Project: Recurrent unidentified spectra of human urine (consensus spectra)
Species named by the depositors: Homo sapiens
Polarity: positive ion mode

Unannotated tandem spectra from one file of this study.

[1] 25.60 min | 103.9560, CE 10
60.9580:11 62.9294:71 81.0147:10 89.0215:6 90.0200:100 92.0404:22 97.0279:6 99.0253:19 101.0296:7 102.0296:5 103.9560:8

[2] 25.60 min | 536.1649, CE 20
89.0575:15 121.0628:14 133.0840:15 149.0430:5 165.0892:12 167.0536:9 177.1104:4 209.1156:5 239.0935:7 281.0497:11 299.0604:100 300.0608:13 359.0274:9 415.0358:23 416.0362:5 503.1070:26 504.1080:8 519.1382:7

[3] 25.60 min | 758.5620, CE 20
89.0564:11 133.0828:14 177.1092:7 283.2608:100 284.2642:8 299.0593:6 758.5587:6

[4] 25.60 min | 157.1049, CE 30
74.9377:59 92.9483:68 98.0600:4 110.9587:6 111.0554:6 115.9642:100 116.9720:10 133.9748:12 157.1048:46

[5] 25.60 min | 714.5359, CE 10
133.0836:2 177.1100:1 283.2614:23 284.2651:1 415.3401:1 697.5088:11 698.5135:2 714.5353:100

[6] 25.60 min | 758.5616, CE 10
283.2601:5 299.0588:1 503.1055:1 741.5348:5 742.5383:1 758.5608:100

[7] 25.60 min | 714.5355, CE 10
133.0842:3 177.1104:2 283.2618:35 284.2652:2 369.3505:2 415.3405:2 697.5089:11 698.5111:3 714.5353:100

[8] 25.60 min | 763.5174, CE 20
87.0401:1 89.0557:1 133.0821:1 763.5172:100

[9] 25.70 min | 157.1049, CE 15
92.9484:4 115.9642:100 133.9747:12 157.1046:44

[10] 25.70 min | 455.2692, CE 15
52.0409:3 74.9445:4 80.9479:6 85.8660:5 152.8895:3 163.1736:3 178.2279:21 231.1100:5 260.8890:5 297.1372:8 299.6845:5 315.1486:29 333.1585:10 380.1252:5 455.2688:100

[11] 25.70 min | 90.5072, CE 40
56.9649:9 57.9350:100 74.9377:13 75.9355:4 84.9459:8 88.0044:9

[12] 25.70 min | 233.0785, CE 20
55.9541:4 88.1227:3 100.0364:5 112.0739:3 119.0016:6 121.8428:5 145.0172:6 150.9125:5 163.0279:23 164.8341:3 188.1394:3 194.9115:5 207.0542:13 209.9783:5 215.0890:9 215.1962:4 233.0789:100

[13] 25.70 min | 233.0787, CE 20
104.0283:5 162.0575:5 163.0280:10 175.1309:6 181.0383:6 207.0541:8 215.0892:10 219.7921:5 233.0788:100

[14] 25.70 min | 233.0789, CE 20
96.9221:5 97.9339:2 109.0272:4 145.0176:5 153.0292:5 163.0281:17 171.9472:3 175.0404:4 178.2293:5 182.0117:4 186.0451:4 189.0437:8 194.9115:9 196.1823:2 204.0542:4 206.9118:4 207.0545:16 209.9791:10 215.0900:6 223.8455:3 233.0795:100

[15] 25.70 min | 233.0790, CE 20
96.9219:5 145.0172:5 160.9946:4 163.0278:17 175.1312:5 182.0096:5 189.0436:9 207.0540:15 209.9787:7 212.9215:4 215.0898:7 233.0791:100

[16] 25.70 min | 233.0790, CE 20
84.9599:7 96.9221:5 100.9915:3 119.0018:7 145.0176:6 163.0282:17 164.0010:3 178.2281:5 189.0439:10 194.9117:10 206.1721:3 206.9108:3 207.0548:13 209.9793:4 215.0898:4 222.1448:3 233.0794:100

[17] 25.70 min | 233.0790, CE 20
62.0314:3 122.0707:6 124.9980:3 130.0407:5 163.0277:9 175.1322:5 181.0388:7 207.0542:8 212.1299:7 215.0892:8 233.0790:100

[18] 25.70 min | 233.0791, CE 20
71.0438:4 72.9938:4 95.9873:2 99.1043:2 119.0017:4 153.0290:6 163.0282:15 171.9957:4 175.1307:4 176.9010:4 178.2282:9 186.0444:5 187.8826:6 189.0438:12 191.9111:3 194.9113:7 195.9097:5 207.0547:11 210.8994:13 212.9218:6 233.0794:100

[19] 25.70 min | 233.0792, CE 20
51.9314:5 59.9337:5 84.9600:5 119.0019:6 130.8503:5 153.0282:5 163.0282:25 175.1319:6 188.9009:5 189.0440:15 194.9116:13 207.0547:23 209.9788:8 210.8995:5 211.0426:5 215.0895:10 233.0795:100

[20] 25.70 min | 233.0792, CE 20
84.9599:5 85.9884:4 116.9719:3 123.8655:2 145.0176:5 153.0287:5 163.0282:16 176.9009:4 178.2274:7 187.8833:7 189.0437:6 194.9117:8 195.9468:3 207.0541:9 210.8990:14 212.1404:4 212.9220:4 224.7731:2 233.0793:100

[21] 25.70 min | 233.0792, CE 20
51.0485:3 83.1033:5 84.9599:6 123.9372:4 152.8436:4 163.0279:22 175.1302:3 178.2292:7 183.1948:4 189.0436:11 194.9114:11 195.9089:5 207.0544:15 209.9792:9 233.0793:100

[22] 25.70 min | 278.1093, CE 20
52.0640:2 62.0153:2 68.0531:2 112.1187:3 127.9486:2 153.1218:3 184.0174:3 192.1113:2 233.0711:5 238.7532:3 255.8234:3 263.8311:2 270.9581:3 278.1089:100

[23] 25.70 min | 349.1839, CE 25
349.1838:100

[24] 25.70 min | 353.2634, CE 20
190.0822:1 312.1180:7 353.2632:100

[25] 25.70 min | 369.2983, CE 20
71.0342:1 80.9477:2 90.9767:1 107.9671:4 110.0429:1 173.0780:1 178.2249:2 184.8889:2 197.9011:1 198.2387:1 217.9310:1 220.9340:1 228.9982:7 230.9934:4 232.9913:2 242.8473:1 250.0462:1 284.8143:3 369.2977:100

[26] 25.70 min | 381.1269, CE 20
80.9479:6 107.9670:4 173.0785:100 175.0025:9 184.8891:7 228.9980:36 230.9933:15 238.9993:5 244.8450:9 244.9722:7

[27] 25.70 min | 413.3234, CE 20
75.9224:1 85.9923:1 161.9098:2 201.1364:2 224.2581:2 266.8015:2 281.3368:2 306.1208:2 364.2173:2 381.7713:2 413.3239:100

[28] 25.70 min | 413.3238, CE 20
57.8974:1 65.8971:1 74.8820:2 105.9145:1 111.8449:2 128.9118:2 257.7192:1 345.3072:2 352.0976:1 372.1658:2 394.0374:1 413.3238:100

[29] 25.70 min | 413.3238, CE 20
80.8795:1 164.1736:1 167.1238:1 174.8885:1 177.1714:1 220.7831:1 256.7725:1 275.7327:1 317.2003:1 341.3410:1 342.1414:1 343.7994:1 345.2043:1 349.1337:1 356.1081:1 372.1660:2 413.3237:100

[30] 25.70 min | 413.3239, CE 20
63.0718:2 118.1107:3 118.9565:2 143.0533:4 155.0958:2 315.0685:3 372.1678:4 413.3239:100

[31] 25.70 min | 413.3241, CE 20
88.9124:2 162.8119:2 170.0465:1 173.8847:1 178.2295:2 198.8231:2 233.1285:2 240.2053:2 256.0920:2 297.0836:2 343.8031:2 344.7997:4 362.8068:2 372.1659:3 413.3238:100

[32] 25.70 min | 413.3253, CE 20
86.9145:1 111.0915:1 112.9265:1 124.9372:1 140.1016:1 178.2258:2 179.0309:1 215.7893:1 218.1814:1 312.7803:1 413.3238:100

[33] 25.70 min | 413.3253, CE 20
99.0542:2 127.0520:2 141.0175:1 173.1656:1 372.1664:3 385.8682:2 413.3246:100

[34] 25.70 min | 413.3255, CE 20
65.9136:1 103.0507:1 109.9292:1 138.9858:2 178.2263:2 244.3036:1 278.2805:2 315.8863:1 316.7657:2 327.1563:2 344.7986:2 349.1334:2 372.1665:3 413.3240:100

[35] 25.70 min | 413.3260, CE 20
55.0228:2 56.9959:1 82.0520:1 163.8727:2 185.9798:2 238.1532:2 241.2657:2 275.2874:2 344.7994:4 352.8222:2 372.1668:3 413.3243:100

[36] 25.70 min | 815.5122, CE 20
815.5117:100

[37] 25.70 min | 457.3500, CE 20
99.0121:2 128.8832:2 151.9007:2 198.0919:2 214.9916:2 366.2882:2 423.1301:2 457.3504:100

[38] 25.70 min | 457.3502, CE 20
89.8864:1 166.1998:1 202.1358:1 204.9795:2 214.2022:2 302.2256:3 321.1100:2 392.8956:2 457.3507:100

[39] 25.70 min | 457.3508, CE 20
68.9854:3 93.1042:2 141.8148:3 263.2025:3 300.9486:3 320.9845:1 327.6920:2 331.1735:2 331.8683:3 357.2467:3 364.3326:3 365.2447:3 385.7955:2 435.0461:3 457.3500:100

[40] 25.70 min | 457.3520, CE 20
90.9767:3 174.8355:1 240.9047:2 291.8217:2 348.0645:2 355.1790:2 417.7641:2 457.3515:100
